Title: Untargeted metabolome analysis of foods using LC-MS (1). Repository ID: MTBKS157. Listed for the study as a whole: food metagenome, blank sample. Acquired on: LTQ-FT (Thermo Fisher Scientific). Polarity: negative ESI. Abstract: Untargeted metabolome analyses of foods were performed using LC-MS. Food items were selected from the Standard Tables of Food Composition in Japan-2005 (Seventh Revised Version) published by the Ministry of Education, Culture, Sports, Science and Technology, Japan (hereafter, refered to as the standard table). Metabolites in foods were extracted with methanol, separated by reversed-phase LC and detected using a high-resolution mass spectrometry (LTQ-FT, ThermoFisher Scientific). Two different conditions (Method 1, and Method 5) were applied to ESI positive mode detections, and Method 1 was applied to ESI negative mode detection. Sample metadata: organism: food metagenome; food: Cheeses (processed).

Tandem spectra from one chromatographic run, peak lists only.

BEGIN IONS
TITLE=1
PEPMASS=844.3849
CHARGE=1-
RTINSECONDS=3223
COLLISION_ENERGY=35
374.255 73
375.317 21
468.297 28
469.369 15
471.265 9
489.326 34
490.316 9
635.401 8
636.504 10
679.263 27
680.248 13
782.500 10
826.412 100
827.399 67
END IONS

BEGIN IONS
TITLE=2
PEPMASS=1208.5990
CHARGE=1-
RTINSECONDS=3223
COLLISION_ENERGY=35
962.653 5
1093.675 15
1094.721 12
1173.545 21
1174.546 25
1190.577 100
1191.605 100
1192.631 7
END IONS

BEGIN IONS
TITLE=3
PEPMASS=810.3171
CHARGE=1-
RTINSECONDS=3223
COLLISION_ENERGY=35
489.314 9
636.405 25
637.460 19
706.418 12
707.468 9
712.405 5
713.464 4
730.398 100
731.386 74
748.380 7
749.539 4
792.301 56
793.391 34
END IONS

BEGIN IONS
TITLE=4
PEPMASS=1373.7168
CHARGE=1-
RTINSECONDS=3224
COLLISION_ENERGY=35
693.565 5
773.508 11
790.510 21
807.592 4
876.510 4
901.512 6
918.492 100
936.606 14
1015.714 4
1016.487 6
1033.596 6
1331.688 22
1355.670 12
1356.689 27
END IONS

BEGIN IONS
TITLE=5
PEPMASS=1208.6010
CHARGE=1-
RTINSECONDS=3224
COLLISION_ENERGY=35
962.588 5
963.667 4
1093.664 13
1094.644 10
1173.568 21
1174.548 24
1190.588 100
1191.613 95
1192.652 9
END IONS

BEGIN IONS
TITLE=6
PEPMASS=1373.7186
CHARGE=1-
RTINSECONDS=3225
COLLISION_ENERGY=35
693.555 5
773.596 8
790.462 24
807.520 5
876.587 6
901.484 7
918.513 100
936.560 16
1016.489 8
1033.579 5
1331.623 21
1355.750 17
1356.612 25
END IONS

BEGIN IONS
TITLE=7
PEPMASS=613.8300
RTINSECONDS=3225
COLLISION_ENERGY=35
427.145 100
536.373 55
577.278 29
596.423 67
END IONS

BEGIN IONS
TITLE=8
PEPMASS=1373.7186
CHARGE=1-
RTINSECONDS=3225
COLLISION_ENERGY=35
773.514 10
790.443 25
791.570 9
901.503 6
918.509 100
919.524 55
936.573 13
937.516 7
1016.552 8
1331.629 16
1332.666 17
1355.754 11
1356.635 28
1357.710 21
END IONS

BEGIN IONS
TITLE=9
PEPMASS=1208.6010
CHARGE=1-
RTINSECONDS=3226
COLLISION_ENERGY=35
1094.609 12
1174.551 24
1175.646 8
1191.566 100
1192.597 36
END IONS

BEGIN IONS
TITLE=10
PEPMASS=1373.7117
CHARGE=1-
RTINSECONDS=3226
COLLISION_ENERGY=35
693.542 4
773.563 8
790.518 24
807.541 6
876.500 6
901.642 7
918.513 100
936.508 14
1016.622 8
1033.640 5
1331.635 22
1338.647 5
1355.734 15
1356.731 22
END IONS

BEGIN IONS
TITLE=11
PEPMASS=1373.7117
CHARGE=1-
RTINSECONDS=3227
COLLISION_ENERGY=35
773.509 10
790.460 22
791.546 9
901.481 8
918.523 100
919.551 43
936.549 13
1016.533 8
1033.526 6
1331.632 16
1332.735 12
1355.738 12
1356.666 28
1357.720 15
END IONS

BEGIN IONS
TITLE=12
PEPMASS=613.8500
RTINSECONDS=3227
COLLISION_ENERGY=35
553.464 100
END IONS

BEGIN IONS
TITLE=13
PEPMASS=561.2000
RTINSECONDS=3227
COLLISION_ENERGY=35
347.229 41
375.447 12
387.190 97
446.314 33
464.539 77
488.384 79
517.385 29
543.536 100
END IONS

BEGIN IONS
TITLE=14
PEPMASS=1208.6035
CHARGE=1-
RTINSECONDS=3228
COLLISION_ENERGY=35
1094.622 10
1095.755 4
1174.600 23
1175.583 8
1191.582 100
1192.603 39
END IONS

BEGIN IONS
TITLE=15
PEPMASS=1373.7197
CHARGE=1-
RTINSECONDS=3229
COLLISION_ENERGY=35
773.481 12
790.496 21
791.467 17
901.540 7
918.497 100
919.519 79
936.501 11
937.574 9
1016.612 7
1331.592 18
1332.643 22
1355.623 11
1356.714 34
1357.774 26
END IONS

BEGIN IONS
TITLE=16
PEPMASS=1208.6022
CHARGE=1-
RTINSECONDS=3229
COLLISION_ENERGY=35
963.615 6
1094.638 16
1095.615 6
1174.557 29
1175.623 14
1191.003 7
1191.632 100
1192.604 49
1193.563 5
END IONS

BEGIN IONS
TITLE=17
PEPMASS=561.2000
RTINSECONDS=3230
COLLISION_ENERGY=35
309.575 76
315.223 37
329.443 100
340.384 92
409.327 80
END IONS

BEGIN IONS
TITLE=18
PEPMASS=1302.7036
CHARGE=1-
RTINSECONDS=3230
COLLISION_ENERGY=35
564.250 31
604.775 49
770.865 54
996.740 24
1018.563 24
1096.212 53
1105.909 37
1147.783 50
1156.534 27
1163.960 47
1258.587 100
1259.698 79
1267.393 23
1284.576 45
END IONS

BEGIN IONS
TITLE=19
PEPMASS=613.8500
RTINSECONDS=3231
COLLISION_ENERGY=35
370.247 100
435.335 24
514.884 29
571.236 33
595.388 22
END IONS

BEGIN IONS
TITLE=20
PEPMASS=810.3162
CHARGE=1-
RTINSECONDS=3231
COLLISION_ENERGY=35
489.401 6
636.462 24
706.335 11
712.438 6
730.367 100
748.341 6
791.706 6
792.397 35
END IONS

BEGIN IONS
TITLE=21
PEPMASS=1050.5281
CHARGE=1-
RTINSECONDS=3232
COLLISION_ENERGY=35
374.307 12
430.444 5
489.269 5
674.419 13
733.562 16
774.475 5
841.510 9
885.421 19
988.501 6
1032.556 100
END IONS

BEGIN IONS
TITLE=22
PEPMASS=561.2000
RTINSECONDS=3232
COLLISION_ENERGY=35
196.796 29
220.079 31
274.987 87
333.045 33
334.132 28
402.116 53
446.189 39
451.161 54
464.463 19
499.052 100
501.516 63
516.430 82
543.588 23
544.356 33
END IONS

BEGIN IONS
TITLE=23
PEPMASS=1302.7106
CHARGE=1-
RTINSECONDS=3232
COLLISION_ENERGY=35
604.649 35
720.555 16
751.825 20
772.475 42
1020.572 49
1096.541 54
1149.047 38
1184.596 16
1219.583 100
1258.772 41
1259.820 58
END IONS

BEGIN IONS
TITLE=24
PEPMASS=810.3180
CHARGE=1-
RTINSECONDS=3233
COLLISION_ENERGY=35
489.447 8
636.384 20
706.376 11
712.516 4
730.362 100
748.391 7
792.212 51
END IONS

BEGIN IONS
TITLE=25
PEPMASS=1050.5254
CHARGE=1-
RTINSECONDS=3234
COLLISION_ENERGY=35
374.198 16
489.395 9
674.410 16
733.412 14
841.501 10
885.502 15
1032.455 100
END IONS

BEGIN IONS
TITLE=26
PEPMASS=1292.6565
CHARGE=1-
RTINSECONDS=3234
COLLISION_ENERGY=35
1127.649 4
1163.557 5
1256.527 8
1274.597 100
END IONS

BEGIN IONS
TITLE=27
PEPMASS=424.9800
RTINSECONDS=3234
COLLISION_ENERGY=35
257.218 100
259.094 37
278.350 69
364.211 44
END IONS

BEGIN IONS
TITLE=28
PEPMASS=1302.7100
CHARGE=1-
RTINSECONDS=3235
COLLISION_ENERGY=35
692.729 7
772.399 9
822.476 7
977.829 8
1168.586 12
1258.194 34
1258.821 100
END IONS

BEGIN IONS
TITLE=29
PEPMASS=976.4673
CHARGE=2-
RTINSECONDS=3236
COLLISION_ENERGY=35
892.517 100
905.579 4
914.527 45
936.415 16
958.546 11
END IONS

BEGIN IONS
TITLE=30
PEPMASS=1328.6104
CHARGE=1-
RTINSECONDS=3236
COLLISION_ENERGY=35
473.433 4
958.553 6
1055.508 5
1107.125 6
1154.551 60
1224.634 52
1248.622 100
1266.424 24
1268.508 6
1310.449 48
END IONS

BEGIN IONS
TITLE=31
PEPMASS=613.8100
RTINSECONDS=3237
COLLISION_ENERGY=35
265.998 34
354.106 33
422.407 37
481.375 87
495.230 26
595.228 100
END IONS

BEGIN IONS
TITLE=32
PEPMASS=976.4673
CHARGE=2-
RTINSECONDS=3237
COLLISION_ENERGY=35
892.741 100
914.659 45
936.632 17
958.709 13
END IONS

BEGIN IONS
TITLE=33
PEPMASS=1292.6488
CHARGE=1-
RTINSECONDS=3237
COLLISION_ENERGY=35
1257.228 5
1274.625 39
1275.703 100
END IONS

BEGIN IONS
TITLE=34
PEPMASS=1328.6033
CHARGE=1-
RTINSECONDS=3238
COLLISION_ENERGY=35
473.176 5
958.632 4
1055.313 6
1099.454 6
1154.622 100
1196.668 4
1224.625 74
1230.674 8
1248.530 91
1266.546 31
1268.315 5
1292.557 7
1305.647 5
1310.536 44
END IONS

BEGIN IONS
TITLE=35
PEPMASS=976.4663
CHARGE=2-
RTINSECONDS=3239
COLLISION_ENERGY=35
892.747 100
905.690 5
914.683 51
936.658 17
958.756 13
END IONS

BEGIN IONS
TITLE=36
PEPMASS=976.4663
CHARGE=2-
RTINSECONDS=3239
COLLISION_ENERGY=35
892.513 100
914.453 42
936.410 17
958.473 13
END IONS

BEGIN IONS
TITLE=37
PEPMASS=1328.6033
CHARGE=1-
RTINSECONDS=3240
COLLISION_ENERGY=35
958.502 5
1055.544 7
1154.552 98
1155.661 27
1224.573 60
1225.601 19
1230.573 6
1248.564 100
1249.591 34
1266.565 32
1267.637 14
1268.513 6
1310.492 47
1311.485 15
END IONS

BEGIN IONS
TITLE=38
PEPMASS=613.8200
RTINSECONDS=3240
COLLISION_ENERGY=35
360.241 29
379.378 14
417.382 19
532.310 12
573.627 24
595.431 100
END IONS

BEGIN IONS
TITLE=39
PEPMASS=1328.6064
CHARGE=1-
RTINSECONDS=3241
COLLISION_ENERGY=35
958.484 6
1055.540 8
1136.793 5
1154.567 100
1224.732 50
1230.598 6
1248.600 73
1266.604 26
1292.506 5
1310.527 37
END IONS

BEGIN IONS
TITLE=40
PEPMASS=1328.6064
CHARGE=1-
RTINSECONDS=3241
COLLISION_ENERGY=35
1055.590 8
1154.542 99
1155.616 24
1224.573 63
1225.684 16
1230.532 6
1248.532 100
1249.612 22
1266.571 43
1267.727 10
1268.700 6
1292.566 6
1310.512 43
1311.505 15
END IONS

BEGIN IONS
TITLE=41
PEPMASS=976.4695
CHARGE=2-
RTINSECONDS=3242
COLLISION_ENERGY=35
880.665 4
892.652 100
914.480 47
915.108 16
936.333 23
958.573 13
END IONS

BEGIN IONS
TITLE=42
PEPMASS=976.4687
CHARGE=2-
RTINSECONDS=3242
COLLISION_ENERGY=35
880.545 4
892.506 100
905.531 7
914.463 62
936.352 24
958.457 12
END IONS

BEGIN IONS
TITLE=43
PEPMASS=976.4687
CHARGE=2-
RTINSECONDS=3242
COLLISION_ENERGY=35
892.890 100
893.534 91
906.124 8
914.817 62
915.547 58
937.069 48
959.035 20
959.975 4
END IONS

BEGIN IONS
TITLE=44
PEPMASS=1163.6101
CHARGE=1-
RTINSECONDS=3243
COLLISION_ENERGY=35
374.297 7
489.274 4
715.301 5
733.447 15
787.480 17
788.549 6
954.590 9
998.527 21
1101.622 5
1145.566 100
END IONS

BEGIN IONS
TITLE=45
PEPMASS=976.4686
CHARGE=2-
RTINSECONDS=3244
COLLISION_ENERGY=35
892.691 100
893.565 8
914.597 66
936.702 32
945.521 4
958.717 13
END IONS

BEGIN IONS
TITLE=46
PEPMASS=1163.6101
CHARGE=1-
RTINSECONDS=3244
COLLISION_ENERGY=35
374.230 12
489.399 9
673.477 5
715.445 4
733.389 12
787.447 21
788.413 15
954.512 13
955.466 5
998.465 30
999.504 8
1101.646 7
1145.584 100
1146.647 51
END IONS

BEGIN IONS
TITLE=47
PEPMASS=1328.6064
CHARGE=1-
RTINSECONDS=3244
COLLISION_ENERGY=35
958.524 6
1055.581 9
1154.620 100
1155.629 28
1224.607 71
1225.753 18
1230.564 6
1248.588 93
1249.597 23
1266.567 33
1267.663 11
1292.504 5
1310.520 43
1311.494 14
END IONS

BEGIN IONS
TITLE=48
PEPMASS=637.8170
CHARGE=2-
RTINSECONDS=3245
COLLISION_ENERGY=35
347.331 4
589.273 11
597.870 100
598.581 57
620.581 10
628.788 14
END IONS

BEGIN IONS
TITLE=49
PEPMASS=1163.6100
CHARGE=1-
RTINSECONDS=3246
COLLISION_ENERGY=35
374.228 7
489.292 7
733.407 14
787.506 18
788.513 6
954.683 10
998.467 16
1145.584 100
END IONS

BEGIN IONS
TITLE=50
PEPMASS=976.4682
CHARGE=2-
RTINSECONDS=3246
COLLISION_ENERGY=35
880.798 6
892.870 100
914.742 74
936.381 21
937.020 19
958.808 10
END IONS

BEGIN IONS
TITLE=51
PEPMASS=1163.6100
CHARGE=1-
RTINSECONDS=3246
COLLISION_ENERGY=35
374.183 13
489.271 11
733.511 19
734.507 6
787.517 26
788.558 17
804.533 7
954.529 12
998.494 23
999.587 12
1101.656 8
1145.601 100
1146.679 71
END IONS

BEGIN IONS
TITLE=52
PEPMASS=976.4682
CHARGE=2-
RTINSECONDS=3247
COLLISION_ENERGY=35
881.017 5
893.211 100
894.112 8
906.158 8
915.001 60
915.668 30
936.896 19
937.632 16
959.221 12
END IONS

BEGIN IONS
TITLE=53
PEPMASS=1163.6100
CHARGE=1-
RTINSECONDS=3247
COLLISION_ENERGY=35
374.272 7
734.522 7
770.436 6
787.535 8
788.478 20
789.397 9
955.575 11
999.522 20
1000.537 6
1051.572 5
1059.744 12
1102.584 6
1146.563 100
1147.619 52
END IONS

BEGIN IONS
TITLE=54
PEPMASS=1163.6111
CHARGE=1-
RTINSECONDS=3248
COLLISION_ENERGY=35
374.178 10
489.279 8
715.476 5
733.493 14
787.476 23
954.539 12
998.439 31
1101.612 6
1145.561 100
END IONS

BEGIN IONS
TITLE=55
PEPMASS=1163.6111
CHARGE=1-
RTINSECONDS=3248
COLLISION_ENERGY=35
374.339 9
489.435 6
716.391 4
733.562 14
787.473 19
788.442 11
804.480 4
954.567 10
998.506 24
999.468 8
1101.665 7
1145.565 100
1146.616 41
END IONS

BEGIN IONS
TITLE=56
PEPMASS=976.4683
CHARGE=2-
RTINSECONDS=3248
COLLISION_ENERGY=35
881.235 6
893.217 100
894.152 6
906.214 6
915.133 69
916.115 5
937.155 28
958.963 7
959.572 6
END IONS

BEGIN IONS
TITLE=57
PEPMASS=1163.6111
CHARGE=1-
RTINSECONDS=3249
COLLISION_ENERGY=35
374.215 6
733.464 5
734.445 8
787.497 8
788.518 14
789.609 7
955.583 10
998.609 5
999.537 18
1059.684 5
1102.657 4
1146.594 100
1147.675 31
END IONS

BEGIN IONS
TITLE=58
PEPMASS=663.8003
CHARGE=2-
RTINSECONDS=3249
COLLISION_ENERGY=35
296.400 4
358.236 5
473.362 11
527.392 6
533.582 4
610.997 23
611.801 42
612.639 7
623.936 100
624.615 25
633.002 43
641.779 10
1154.429 11
1155.260 7
END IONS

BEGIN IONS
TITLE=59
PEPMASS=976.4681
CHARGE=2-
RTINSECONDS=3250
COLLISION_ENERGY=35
881.251 6
893.277 100
906.166 7
915.001 56
915.607 24
937.126 30
959.033 9
959.793 6
END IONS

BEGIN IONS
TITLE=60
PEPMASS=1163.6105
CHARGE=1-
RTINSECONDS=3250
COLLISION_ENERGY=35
374.230 7
733.472 7
734.453 7
787.643 9
788.560 16
789.578 7
955.623 7
999.481 19
1000.462 6
1102.609 4
1146.563 100
1147.585 38
END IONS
